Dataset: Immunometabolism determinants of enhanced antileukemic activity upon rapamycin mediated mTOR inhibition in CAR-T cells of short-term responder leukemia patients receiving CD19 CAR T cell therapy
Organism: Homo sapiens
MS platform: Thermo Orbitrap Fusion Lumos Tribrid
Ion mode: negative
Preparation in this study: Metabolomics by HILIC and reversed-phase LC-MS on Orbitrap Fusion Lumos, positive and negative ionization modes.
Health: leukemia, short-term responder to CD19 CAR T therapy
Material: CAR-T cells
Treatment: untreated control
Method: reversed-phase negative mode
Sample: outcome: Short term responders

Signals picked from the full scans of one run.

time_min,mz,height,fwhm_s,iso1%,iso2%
16.75,395.0328,2.0e5,5,-,-
16.76,180.9731,6.8e5,20,-,-
16.76,611.0338,4.3e5,36,-,-
16.76,627.0288,3.4e5,31,-,-
16.76,369.0353,3.0e5,9,-,-
16.76,615.0458,2.7e5,7,-,-
16.76,208.9843,2.7e5,16,-,-
16.76,523.0398,2.7e5,24,-,-
16.76,145.0507,2.6e5,71,-,-
16.76,317.1607,2.6e5,29,-,-
16.76,495.0456,2.4e5,6,-,-
16.76,391.1975,2.3e5,31,-,-
16.76,525.0369,2.2e5,5,-,-
16.76,201.0769,2.0e5,36,-,-
16.77,452.9229,4.0e5,16,-,-
16.77,493.4262,3.6e5,6,-,-
16.77,117.0193,2.6e5,34,-,-
16.77,271.1186,2.2e5,27,-,-
16.78,171.0074,2.6e5,14,-,-
16.78,223.0198,2.4e5,16,-,-
16.78,166.9934,2.2e5,5,-,-
16.79,549.5252,3.6e5,15,-,-
16.79,259.1186,3.3e5,57,-,-
16.79,227.0538,3.2e5,28,-,-
16.79,520.9101,2.7e5,5,-,-
16.79,307.0190,2.2e5,10,-,-
16.79,133.9236,2.2e5,15,-,-
16.80,223.0284,7.1e5,20,-,-
16.80,803.1963,4.4e5,11,-,-
16.80,273.1342,3.3e5,195,-,-
16.80,149.0096,2.6e5,10,-,-
16.80,744.5550,2.2e5,22,-,-
16.81,165.0409,4.0e5,20,-,-
16.81,384.9351,6.1e5,19,-,-
16.82,239.0597,3.7e5,18,-,-
16.82,245.1030,3.2e5,192,-,-
16.82,345.1555,2.4e5,27,-,-
16.82,299.1501,1.7e5,3,-,-
16.83,804.1971,3.9e5,7,66,-
16.83,241.1082,2.0e5,21,-,-
16.83,191.0136,1.7e5,9,-,-
16.84,150.0561,1.9e5,6,-,-
16.84,287.1136,1.5e5,27,-,-
16.85,533.0243,1.7e5,3,-,-
16.85,573.0375,1.5e5,3,-,-
16.85,239.0924,1.4e5,4,-,-
16.88,396.8912,7.4e5,7,-,-
16.88,398.8867,3.0e5,6,-,-
16.88,464.8787,2.5e5,5,-,-
16.90,330.8993,4.5e5,9,-,-
16.90,546.8175,1.8e5,7,-,-
16.90,185.0819,1.2e5,34,-,-
16.91,476.8344,4.6e5,8,-,-
16.91,408.8473,4.3e5,8,-,-
16.91,262.9116,3.9e5,10,-,-
16.91,544.8218,2.4e5,7,-,-
16.91,136.8946,2.1e5,13,-,-
16.92,306.9094,7.3e5,6,16,-
16.92,104.9290,3.8e5,9,-,-
16.92,148.9390,3.6e5,10,-,-
16.92,410.8428,3.5e5,7,-,-
16.92,478.8300,3.3e5,8,-,-
16.92,130.9836,3.0e5,9,-,-
16.92,374.8966,2.4e5,4,-,-
16.92,490.7858,2.3e5,6,-,-
16.92,442.8845,2.0e5,6,-,-
16.92,130.9397,2.0e5,9,-,-
16.92,150.9345,1.8e5,8,-,-
16.92,294.9536,1.7e5,7,-,-
16.92,150.9164,1.6e5,8,-,-
16.92,330.8308,1.3e5,6,-,-
16.92,556.7773,1.3e5,3,-,-
16.93,226.9660,4.9e5,8,-,-
16.93,392.8376,2.4e5,8,-,-
16.93,196.9218,2.0e5,9,-,-
16.93,187.0976,1.3e5,44,-,-
16.93,376.8927,1.2e5,4,-,-
16.94,454.8405,1.6e5,4,-,-
16.94,102.9335,7.7e5,10,-,-
16.94,390.8420,3.2e5,6,-,-
16.94,308.9055,3.1e5,7,-,-
16.94,488.7902,2.2e5,5,-,-
16.94,332.8268,1.3e5,6,-,-
16.94,558.7732,1.3e5,3,-,-
16.94,193.9322,1.2e5,6,-,-
16.94,471.0276,1.1e5,8,-,-
16.96,458.8620,4.0e5,11,-,-
16.96,288.9366,3.7e5,6,-,-
16.96,472.8131,1.7e5,5,-,-
16.96,313.1652,1.2e5,28,-,-
16.97,390.8740,7.0e5,9,-,-
16.97,187.0612,1.0e5,32,-,-
16.98,324.8824,4.8e5,8,-,-
16.98,392.8698,2.7e5,9,-,-
16.98,372.9014,2.7e5,7,-,-
16.98,538.8049,2.4e5,7,-,-
16.98,470.8175,2.1e5,6,-,-
16.98,540.8007,1.9e5,7,-,-
16.98,452.8450,1.7e5,5,-,-
16.98,599.0350,1.4e5,4,-,-
16.98,559.0412,1.1e5,4,-,-
16.98,588.8201,1.0e5,3,-,-
16.99,304.9142,6.9e5,8,-,-
16.99,129.9363,6.7e5,17,-,-
16.99,520.8320,2.0e5,6,-,-
16.99,460.8576,1.8e5,8,-,-
16.99,440.8891,1.8e5,7,-,-
16.99,526.8491,1.8e5,10,-,-
16.99,357.1920,1.2e5,20,-,-
16.99,253.0105,1.2e5,9,-,-
17.00,146.9612,5.8e5,13,-,-
17.00,177.9031,1.7e5,21,-,-
17.00,178.9490,1.6e5,11,-,-
17.00,337.8620,1.4e5,9,-,-
17.01,310.9312,3.9e5,17,-,-
17.01,452.4113,1.9e5,12,-,-
17.01,853.5791,1.5e5,18,-,-
17.01,331.1400,1.4e5,23,-,-
17.01,319.8896,1.3e5,7,-,-
17.01,239.0925,1.2e5,8,-,-
17.01,101.9414,1.1e5,6,-,-
17.02,175.9595,2.4e5,13,-,-
17.02,275.1498,1.3e5,19,-,-
17.02,246.8864,1.2e5,19,-,-
17.02,266.9877,9.9e4,5,-,-
17.03,803.5639,2.2e5,21,-,-
17.03,359.1712,1.3e5,21,-,-
17.03,745.5557,1.2e5,17,-,-
17.03,561.0186,1.1e5,25,-,-
17.03,593.0441,1.1e5,19,-,-
17.03,516.9935,1.0e5,27,-,-
17.04,189.9316,3.8e5,22,-,-
17.05,854.5904,3.0e5,27,52,-
17.05,447.2240,1.2e5,14,-,-
17.05,337.0295,1.1e5,6,-,-
17.05,227.0926,8.4e4,10,-,-
17.06,831.5951,4.9e5,30,-,-
17.06,362.8754,3.2e5,28,-,-
17.06,229.1082,1.2e5,26,-,-
17.06,243.0873,1.1e5,3,-,-
17.06,894.5480,9.7e4,5,-,-
17.06,422.9904,9.5e4,7,-,-
17.06,549.5254,8.8e4,4,-,-
17.07,378.9183,2.6e5,23,-,-
17.07,164.9273,2.0e5,54,-,-
17.07,243.1238,1.1e5,31,-,-
17.07,589.0321,9.5e4,5,-,-
17.07,519.0089,8.7e4,16,-,-
17.07,505.2658,8.2e4,3,-,-
17.07,804.5755,6.4e5,30,49,-
17.07,748.5693,2.4e5,18,-,-
17.07,145.9417,2.1e5,25,-,-
17.07,454.9966,1.0e5,20,-,-
17.07,617.0257,9.4e4,3,-,-
17.08,766.5392,1.8e5,17,-,-
17.08,832.5990,1.6e5,17,-,-
17.08,231.0874,1.6e5,24,-,-
17.08,175.0612,1.3e5,39,-,-
17.08,199.0976,1.2e5,27,-,-
17.08,242.1762,1.2e5,22,-,-
17.08,257.9189,1.2e5,7,-,-
17.08,227.0539,1.1e5,20,-,-
17.08,309.1740,1.0e5,30,-,-
17.08,857.6096,1.0e5,10,-,-
17.08,411.0270,7.8e4,7,-,-
17.09,827.5638,6.8e5,29,59,24
17.09,776.5450,5.6e5,21,50,24
17.09,802.5603,4.0e5,29,-,-
17.09,446.9062,1.1e5,11,-,-
17.09,255.0874,9.3e4,9,-,-
17.09,363.8760,8.8e4,7,-,-
17.09,316.9851,8.5e4,21,-,-
17.10,160.9355,1.3e5,25,-,-
17.10,824.5452,1.1e5,11,-,-
17.10,364.9856,9.8e4,22,-,-
17.10,543.0285,9.6e4,12,-,-
17.10,539.0160,8.9e4,25,-,-
17.10,461.0435,8.9e4,12,-,-
17.11,747.5662,4.3e5,19,-,-
17.11,852.5756,2.7e5,24,-,-
17.11,299.9192,2.5e5,26,-,-
17.11,166.0510,2.5e5,40,-,-
17.11,856.6057,2.0e5,20,-,-
17.11,749.5794,1.8e5,16,-,-
17.11,118.9269,1.8e5,33,-,-
17.11,750.5311,1.8e5,21,45,-
17.11,806.5824,1.1e5,4,-,-
17.11,551.0155,1.0e5,5,-,-
17.11,477.2343,1.0e5,6,-,-
17.12,243.0874,1.0e5,23,-,-
17.12,770.5706,9.5e4,7,-,-
17.12,526.9970,9.0e4,7,-,-
17.12,233.1547,8.4e4,6,-,-
17.13,566.3463,1.9e5,9,-,-
17.13,389.1817,1.2e5,20,-,-
17.13,577.0120,1.1e5,22,-,-
17.13,800.5452,9.4e4,14,-,-
17.13,559.0411,9.0e4,22,-,-
17.13,273.0978,8.7e4,34,-,-
17.13,535.0025,7.4e4,4,-,-
17.14,514.9965,8.9e4,20,-,-
17.14,367.0199,8.6e4,5,-,-
17.14,528.9936,8.4e4,19,-,-
17.15,435.9579,1.2e5,9,-,-
17.15,627.0297,8.8e4,4,-,-
17.15,328.9854,8.3e4,11,-,-
17.16,316.9481,1.7e5,25,-,-
17.16,449.2396,1.2e5,13,-,-
17.16,347.1712,1.2e5,26,-,-
17.16,609.0388,8.9e4,11,-,-
17.16,385.0296,8.2e4,9,-,-
17.16,238.9948,7.6e4,11,-,-
17.16,257.9189,7.4e4,6,-,-
17.17,248.0800,2.4e5,37,-,-
17.17,473.2812,1.3e5,30,-,-
17.17,379.1561,9.0e4,9,-,-
17.18,132.8678,4.3e5,55,-,-
17.18,293.0038,6.8e4,9,-,-
17.19,194.9058,1.3e5,30,-,-
17.19,384.9353,8.5e4,3,-,-
17.19,524.9999,7.5e4,4,-,-
17.20,134.8653,2.8e5,55,-,-
17.21,136.8629,1.3e5,43,-,-
17.22,540.3308,1.5e5,12,-,-
17.22,204.9893,7.3e4,6,-,-
17.23,186.9988,9.2e4,13,-,-
17.24,615.0091,7.7e4,4,-,-
17.24,518.9900,7.3e4,12,-,-
17.24,645.0197,7.2e4,8,-,-
17.25,187.9418,3.9e5,30,-,-
17.25,367.9064,1.2e5,20,-,-
17.25,343.1397,8.7e4,3,-,-
17.25,317.1244,8.7e4,9,-,-
17.25,171.0663,1.4e5,47,-,-
17.26,180.9894,8.2e4,32,-,-
17.26,142.9926,7.9e4,38,-,-
17.26,384.9353,7.6e4,11,-,-
17.27,422.9903,7.0e4,4,-,-
17.27,502.9961,6.8e4,4,-,-
17.29,613.0133,8.2e4,5,-,-
17.29,605.0268,6.9e4,7,-,-
17.29,583.0026,6.9e4,7,-,-
17.30,184.9160,9.7e4,24,-,-
17.30,102.9568,7.5e4,32,-,-
17.30,591.0102,7.0e4,5,-,-
17.31,142.8967,1.2e5,46,-,-
17.31,410.9900,7.6e4,14,-,-
17.33,204.9565,1.1e5,25,-,-
17.33,389.1815,7.0e4,8,-,-
17.34,342.9830,8.6e4,29,-,-
17.34,549.0000,7.4e4,19,-,-
17.34,190.9937,7.1e4,23,-,-
17.34,607.0226,6.9e4,15,-,-
17.35,213.8797,8.0e4,16,-,-
17.35,280.9381,7.0e4,7,-,-
17.37,426.9830,7.2e4,5,-,-
17.42,613.0125,7.0e4,6,-,-
17.47,154.9743,2.7e5,34,-,-
17.47,169.8341,1.1e5,26,-,-
17.47,167.8367,8.6e4,25,-,-
17.48,315.8335,1.0e5,32,-,-
17.50,256.9551,2.4e5,34,-,-
17.51,317.8304,7.3e4,26,-,-
17.52,230.9559,3.1e5,33,-,-
17.54,170.8333,3.1e5,26,-,-
17.54,172.8306,1.8e5,26,-,-
17.54,326.9034,1.3e5,33,-,-
17.54,394.8908,1.2e5,39,-,-
17.56,325.8623,9.7e4,33,-,-
17.56,279.8565,8.0e4,29,-,-
17.56,289.8856,7.8e4,24,-,-
17.56,174.8286,7.4e4,21,-,-
17.57,320.8866,1.2e5,32,-,-
17.58,353.8960,7.8e4,28,-,-
17.59,187.9288,1.0e5,29,-,-
17.59,143.9390,7.4e4,14,-,-
17.60,168.8363,2.1e5,26,-,-
17.60,335.8910,1.2e5,33,-,-
17.61,338.8591,6.9e4,28,-,-
17.62,170.8709,1.9e5,27,-,-
17.62,258.9157,1.7e5,36,-,-
17.63,309.8567,9.9e4,32,-,-
17.64,172.8679,1.2e5,27,-,-
17.65,231.8713,1.5e5,26,-,-
17.65,277.1443,7.5e4,24,-,-
17.66,371.9008,1.4e5,31,-,-
17.66,424.8183,1.0e5,25,-,-
17.66,375.8778,8.4e4,29,-,-
17.67,257.9135,1.9e5,30,-,-
17.68,126.8810,1.4e5,24,-,-
17.68,424.1144,1.2e5,20,-,-
17.70,275.8795,2.4e5,29,-,-
17.70,420.8413,2.2e5,24,-,-
17.73,127.0012,1.4e5,49,-,-
17.73,375.8434,1.2e5,28,-,-
17.73,277.8765,9.9e4,26,-,-
17.73,128.8781,9.2e4,26,-,-
17.75,488.8284,9.1e4,27,-,-
17.75,223.8395,8.4e4,27,-,-
17.75,336.8587,8.1e4,29,-,-
17.78,265.8509,5.0e5,32,-,-
17.78,229.8743,4.0e5,27,-,-
17.78,267.8478,3.5e5,24,-,-
17.79,191.8552,6.8e4,12,-,-
17.80,219.8455,7.0e5,33,-,-
17.80,162.8392,5.8e5,22,-,-
17.80,221.8425,4.6e5,38,-,-
17.80,189.8697,1.4e5,16,-,-
17.80,297.8273,9.2e4,25,-,-
17.80,141.8681,7.7e4,14,-,-
17.80,181.8976,7.2e4,26,-,-
17.81,219.8626,2.4e5,66,-,-
17.81,213.8732,1.3e5,66,-,-
17.81,191.8665,7.1e4,38,-,-
17.82,129.0194,9.1e4,19,-,-
17.82,161.8758,6.8e4,14,-,-
17.83,127.8703,4.6e5,54,-,-
17.83,189.8581,4.2e5,12,-,-
17.83,356.8306,1.1e5,23,-,-
17.83,159.8787,1.0e5,12,-,-
17.83,118.9268,9.6e4,3,-,-
17.84,187.8611,6.6e5,12,-,-
17.84,414.0856,2.6e5,48,20,63
17.84,197.8898,1.9e5,18,-,-
17.84,187.8737,9.1e4,82,-,-
17.84,129.8673,8.7e4,39,-,-
17.86,214.8800,5.4e5,8,-,-
17.86,216.8771,1.3e5,7,-,-
17.86,186.8977,7.7e4,6,-,-
17.88,122.8942,1.9e5,23,-,-
17.88,240.9024,9.0e4,6,-,-
17.89,241.8990,3.2e5,5,-,-
17.89,207.9186,2.6e5,13,-,-
17.89,191.9464,1.9e5,22,-,-
17.89,224.9088,1.6e5,8,-,-
17.89,197.8522,1.2e5,11,-,-
17.89,369.8439,9.9e4,11,-,-
17.89,195.8552,9.3e4,12,-,-
17.90,242.8874,4.7e5,9,-,-
17.90,245.8948,4.1e5,5,-,-
17.90,232.8588,3.9e5,8,-,-
17.90,234.8558,2.7e5,9,-,-
17.90,259.8775,2.5e5,5,-,-
17.90,129.9758,2.1e5,43,-,-
17.90,269.9063,2.0e5,5,-,-
17.90,244.8845,1.6e5,7,-,-
17.90,224.9214,1.2e5,9,-,-
17.90,324.8463,1.1e5,9,-,-
17.90,256.8932,1.0e5,11,-,-
17.90,226.9093,9.4e4,6,-,-
17.90,275.9059,9.1e4,23,-,-
17.90,261.8745,8.6e4,5,-,-
17.90,283.8558,8.3e4,11,-,-
17.90,437.8315,7.7e4,9,-,-
17.90,163.9288,7.5e4,11,-,-
17.91,212.9108,1.3e5,16,-,-
17.91,116.9217,8.8e4,16,-,-
17.91,320.9038,6.9e4,12,-,-
17.92,173.9262,6.8e5,7,-,-
17.92,174.9264,7.7e4,20,-,-
17.93,163.8975,5.5e5,14,-,-
17.93,121.9046,1.6e5,13,-,-
17.93,229.9014,8.7e4,15,-,-
17.94,119.9075,4.7e5,13,-,-
17.94,165.8945,1.9e5,13,-,-
17.95,140.9863,1.7e5,15,-,-
17.95,329.8386,1.2e5,17,-,-
17.96,155.8658,2.2e5,9,-,-
17.96,135.8948,9.1e4,11,-,-
17.97,125.8732,7.5e5,49,-,-
17.97,160.8422,6.5e5,6,-,-
17.97,162.8392,6.2e5,6,-,-
17.97,157.8631,5.7e5,29,-,-
17.97,193.8158,5.6e5,6,-,-
17.97,153.8687,3.4e5,8,-,-
17.97,163.8470,3.3e5,10,-,-
17.97,259.8162,3.3e5,7,-,-
17.97,159.8602,3.3e5,36,-,-
17.97,295.7365,3.0e5,5,10,-
17.97,179.8411,2.5e5,6,-,-
17.97,203.8444,2.5e5,10,-,-
17.97,196.8115,2.1e5,5,22,-
17.97,164.8362,1.9e5,6,-,-
17.97,211.8308,1.3e5,9,-,-
17.97,165.8440,1.2e5,8,-,-
17.97,246.8865,1.0e5,11,-,-
17.97,259.8559,9.8e4,10,-,-
17.97,256.8221,9.8e4,5,-,-
17.97,185.0126,9.7e4,12,-,-
17.97,203.7991,8.9e4,5,-,-
17.97,441.6816,8.0e4,3,-,-
17.97,258.8190,7.4e4,6,-,-
17.97,183.8347,7.2e4,6,-,-
17.97,439.6848,7.2e4,4,-,-
17.97,287.7759,7.1e4,8,-,-
17.98,241.7936,4.8e5,5,-,-
17.98,161.8500,3.5e5,10,-,-
17.98,297.7335,3.4e5,5,13,47
17.98,256.8464,3.4e5,6,-,-
17.98,277.7701,3.3e5,4,14,98
